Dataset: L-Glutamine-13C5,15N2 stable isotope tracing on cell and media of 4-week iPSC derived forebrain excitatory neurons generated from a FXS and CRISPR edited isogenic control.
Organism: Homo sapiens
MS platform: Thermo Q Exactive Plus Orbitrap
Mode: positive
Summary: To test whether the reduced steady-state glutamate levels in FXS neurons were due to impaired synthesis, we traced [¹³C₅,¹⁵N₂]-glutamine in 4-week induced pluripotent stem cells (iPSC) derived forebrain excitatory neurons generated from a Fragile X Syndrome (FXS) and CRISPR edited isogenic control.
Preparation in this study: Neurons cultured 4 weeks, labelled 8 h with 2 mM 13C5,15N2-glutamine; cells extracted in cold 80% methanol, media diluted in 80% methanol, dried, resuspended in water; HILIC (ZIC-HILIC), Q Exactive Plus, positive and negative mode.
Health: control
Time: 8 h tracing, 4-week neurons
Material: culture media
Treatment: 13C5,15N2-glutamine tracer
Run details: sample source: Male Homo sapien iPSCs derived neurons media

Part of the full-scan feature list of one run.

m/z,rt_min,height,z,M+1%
113.060,10.78,4.0e4,-,-
182.118,10.78,3.8e4,-,-
164.921,10.81,6.1e4,-,-
185.129,10.81,3.6e4,-,-
170.093,10.81,3.3e4,-,-
222.105,10.81,3.1e4,-,-
115.076,10.81,2.9e4,-,-
484.976,10.83,1.5e5,-,-
444.032,10.83,1.2e5,-,-
502.003,10.83,8.0e4,-,-
485.973,10.83,8.0e4,1,43
142.939,10.83,7.6e4,-,-
547.972,10.83,4.6e4,-,-
71.069,10.83,3.6e4,-,-
183.965,10.83,3.2e4,-,-
503.000,10.86,5.3e4,-,-
107.086,10.86,4.0e4,-,-
234.149,10.86,3.7e4,-,-
133.076,10.86,3.4e4,-,-
235.181,10.86,3.0e4,-,-
173.092,10.86,2.8e4,-,-
129.055,10.88,5.8e4,-,-
365.207,10.88,4.4e4,-,-
160.116,10.88,3.6e4,-,-
200.237,10.88,3.4e4,-,-
99.067,10.88,3.2e4,-,-
297.057,10.91,9.0e4,-,-
506.959,10.91,5.5e4,-,-
380.858,10.91,5.2e4,-,-
144.077,10.91,3.5e4,-,-
238.002,10.91,3.3e4,-,-
195.088,10.91,3.3e4,-,-
258.243,10.91,2.9e4,-,-
236.998,10.93,1.1e5,-,-
383.217,10.93,5.1e4,-,-
84.064,10.93,4.8e4,-,-
238.180,10.93,4.2e4,-,-
230.175,10.93,4.1e4,-,-
107.071,10.93,3.5e4,-,-
98.985,10.93,3.2e4,-,-
256.030,10.95,4.3e4,-,-
180.138,10.95,3.7e4,-,-
149.096,10.98,3.1e4,-,-
209.165,10.98,3.1e4,-,-
228.123,10.98,3.0e4,-,-
228.171,10.98,2.9e4,-,-
139.018,11.00,5.4e5,-,-
322.993,11.00,1.4e5,-,-
379.916,11.00,5.9e4,-,-
212.165,11.00,4.1e4,-,-
440.962,11.03,6.2e4,-,-
357.934,11.03,5.9e4,-,-
127.062,11.03,4.4e4,-,-
111.075,11.03,4.1e4,-,-
179.093,11.03,3.8e4,-,-
150.103,11.03,2.8e4,-,-
362.985,11.05,2.3e5,-,-
300.892,11.05,1.1e5,-,-
341.003,11.05,7.3e4,-,-
188.092,11.05,3.8e4,-,-
406.949,11.08,1.1e5,-,-
243.026,11.08,4.3e4,-,-
152.057,11.08,4.2e4,-,-
606.084,11.08,4.0e4,-,-
212.128,11.08,3.9e4,-,-
460.949,11.08,3.7e4,-,-
398.265,11.08,2.9e4,-,-
384.967,11.10,2.2e5,-,-
106.053,11.10,7.1e4,-,-
400.941,11.10,4.4e4,-,-
212.087,11.10,4.4e4,-,-
170.081,11.10,2.8e4,-,-
298.187,11.12,3.0e5,1,13
524.900,11.12,4.8e4,-,-
422.952,11.12,4.3e4,-,-
386.061,11.12,3.9e4,-,-
183.113,11.12,3.7e4,-,-
215.094,11.12,2.9e4,-,-
400.970,11.15,6.6e4,-,-
297.242,11.15,4.2e4,-,-
135.117,11.15,3.9e4,-,-
204.008,11.17,4.6e4,-,-
182.024,11.17,4.2e4,-,-
157.989,11.17,3.8e4,-,-
403.999,11.17,3.7e4,-,-
389.345,11.17,3.6e4,-,-
483.992,11.20,5.9e4,-,-
322.873,11.20,5.8e4,-,-
132.056,11.20,4.0e4,-,-
88.079,11.20,3.9e4,-,-
209.154,11.20,3.4e4,-,-
195.113,11.20,3.2e4,-,-
200.201,11.20,2.9e4,-,-
356.058,11.22,1.1e5,-,-
106.053,11.22,5.4e4,-,-
194.154,11.22,4.4e4,-,-
166.123,11.22,4.3e4,-,-
148.061,11.22,3.3e4,-,-
378.040,11.25,4.5e4,-,-
226.180,11.25,3.8e4,-,-
